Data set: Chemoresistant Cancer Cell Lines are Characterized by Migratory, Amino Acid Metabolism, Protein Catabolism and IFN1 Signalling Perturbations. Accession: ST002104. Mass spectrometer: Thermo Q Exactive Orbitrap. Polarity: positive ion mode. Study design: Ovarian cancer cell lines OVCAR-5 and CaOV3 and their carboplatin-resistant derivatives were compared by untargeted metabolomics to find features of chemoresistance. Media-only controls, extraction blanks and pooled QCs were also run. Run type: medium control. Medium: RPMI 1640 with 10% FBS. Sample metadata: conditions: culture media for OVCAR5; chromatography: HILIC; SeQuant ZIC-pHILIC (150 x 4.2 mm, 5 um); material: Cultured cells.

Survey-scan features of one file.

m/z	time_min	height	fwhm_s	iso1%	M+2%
322.8473	18.15	1.4e7	237	-	-
454.3468	18.23	1.3e7	324	-	-
123.9645	18.41	3.4e6	345	-	-
215.0162	18.70	1.7e7	6	7	-
210.0609	18.76	2.4e7	16	7	2
228.1790	18.90	6.1e6	314	-	-
144.9866	18.93	6.0e6	16	-	-
215.0163	19.02	1.6e7	14	6	2
315.1523	19.20	5.9e6	15	10	-
156.0768	19.28	2.1e7	76	-	-
373.2331	19.52	1.2e7	334	-	-
680.5140	19.58	4.7e6	310	-	-
121.9663	20.19	6.3e6	357	-	-
175.1442	20.42	8.6e6	14	9	-
203.1504	20.59	2.3e7	18	9	-
189.1598	20.77	2.8e7	13	9	-
177.0871	21.13	3.9e6	12	-	-
155.0791	21.13	3.4e6	16	9	-
265.1870	21.14	5.1e6	9	12	-
133.0972	21.16	1.5e8	14	6	-
116.0708	21.16	6.6e7	15	6	1
115.0868	21.16	1.7e7	13	6	-
344.1848	21.16	3.8e6	13	16	8
161.1285	21.39	5.1e6	12	-	-
169.0948	21.83	3.8e6	20	8	-
147.1128	21.86	1.4e8	16	6	-
130.0864	21.88	2.9e7	15	7	-
358.2005	21.88	4.3e6	18	17	7
349.2303	23.08	9.4e6	20	-	-
158.0925	23.08	5.0e6	26	8	-
175.1189	23.11	8.1e8	28	6	-
219.1087	23.11	1.5e7	23	9	-
130.0975	23.11	3.6e6	30	-	-
177.1235	23.16	3.5e6	28	7	-
176.1158	23.17	8.9e6	27	-	-
175.1064	23.19	5.2e6	23	-	-
185.1271	23.21	5.0e6	26	-	-
386.2064	23.30	7.4e6	32	-	-
189.1346	23.63	3.7e6	26	9	-
130.9666	27.03	1.5e7	9	3	46
237.9111	27.03	6.2e6	14	6	-
415.7765	27.03	3.9e6	27	-	-
411.7800	27.03	3.4e6	24	10	-
212.0950	27.05	1.5e8	245	8	4
176.9615	27.08	3.3e6	7	-	-
288.2531	27.17	1.2e7	23	18	-
276.1956	27.18	1.1e7	24	-	-
279.1590	27.18	4.5e6	16	25	-
340.2592	27.29	3.0e8	44	41	-
498.4014	27.35	9.0e6	33	-	-
400.2443	27.37	4.6e6	38	22	-
272.2331	27.44	5.8e6	39	-	-
383.2173	27.44	3.9e6	37	-	-
453.3434	27.46	5.7e8	33	27	4
227.1753	27.46	2.7e8	39	13	-
470.3700	27.46	2.2e8	32	26	-
724.5687	27.52	5.5e6	28	-	-
475.3255	27.52	4.0e6	25	45	-
679.5105	27.53	2.4e8	32	42	10
696.5373	27.53	6.4e7	30	42	10
453.8451	27.53	1.4e7	37	10	-
701.4924	27.53	8.2e6	22	37	-
453.2772	27.53	3.5e6	32	-	-
145.0010	28.26	4.9e6	12	-	-
144.9664	28.26	3.4e6	11	-	-
144.9628	28.35	4.2e6	5	-	-
144.9664	28.60	5.6e6	22	-	-
144.9349	28.64	4.5e6	12	-	-
332.1217	28.66	3.5e6	57	-	-
145.0016	28.70	7.2e6	6	-	-
330.1235	28.72	7.9e6	65	19	-
475.3255	28.75	3.6e6	58	-	-
146.9960	28.78	4.5e6	36	-	-
144.9870	28.83	2.6e7	97	-	-
146.9853	28.83	9.1e6	61	-	-
224.9143	28.83	3.4e6	44	-	-
145.0037	28.92	8.4e6	9	-	-
146.9606	28.92	3.6e6	32	-	-
121.9663	28.93	1.6e7	87	-	-
144.9345	28.93	4.5e6	16	-	-
103.9555	28.95	8.1e7	112	-	-
144.9975	28.95	1.0e7	32	-	-
144.9700	28.95	9.4e6	89	-	-
147.9835	28.96	3.4e7	109	2	-
105.9537	28.98	3.6e7	114	-	-
145.9791	28.98	1.5e7	95	-	-
333.8109	28.98	4.7e6	86	-	-
244.8784	28.99	8.0e6	81	-	-
123.9644	28.99	7.4e6	75	-	-
242.8804	28.99	7.0e6	86	-	-
147.9773	28.99	6.0e6	82	-	-
145.0263	28.99	4.6e6	35	-	-
144.9938	29.01	1.5e7	102	-	-
144.9630	29.02	8.1e6	28	-	-
144.9911	29.05	1.8e7	95	-	-
146.9895	29.05	8.9e6	73	-	-
145.0042	29.07	7.0e6	14	-	-
144.9379	29.07	4.9e6	15	-	-
144.9664	29.13	6.9e6	38	-	-
145.0016	29.25	9.2e6	30	-	-
147.0009	29.25	3.9e6	40	-	-
144.9386	29.27	4.0e6	24	-	-
145.0044	29.45	7.2e6	8	-	-
144.9611	29.60	4.2e6	4	-	-
145.0299	29.68	3.8e6	41	-	-
144.9596	29.71	5.0e6	6	-	-
145.0037	29.83	7.5e6	6	-	-
144.9630	29.83	7.2e6	5	-	-
146.9607	29.83	3.5e6	5	-	-
147.0026	29.83	3.3e6	11	-	-
144.9664	29.87	4.7e6	28	-	-
144.9629	30.07	6.4e6	8	-	-
145.0043	30.07	5.4e6	5	-	-
145.0012	30.15	8.0e6	6	-	-
146.9998	30.15	3.6e6	5	-	-
144.9633	30.30	4.4e6	10	-	-
145.0052	30.47	5.4e6	7	-	-
144.9622	30.47	4.8e6	4	-	-
145.0040	30.62	6.3e6	5	-	-
145.0010	30.74	5.7e6	5	-	-
145.0043	30.87	6.1e6	10	-	-
145.0016	31.04	4.2e6	19	-	-
145.0049	31.28	5.2e6	9	-	-
144.9628	31.30	5.1e6	9	-	-
144.9614	31.44	4.3e6	7	-	-
145.0046	31.75	4.1e6	7	-	-
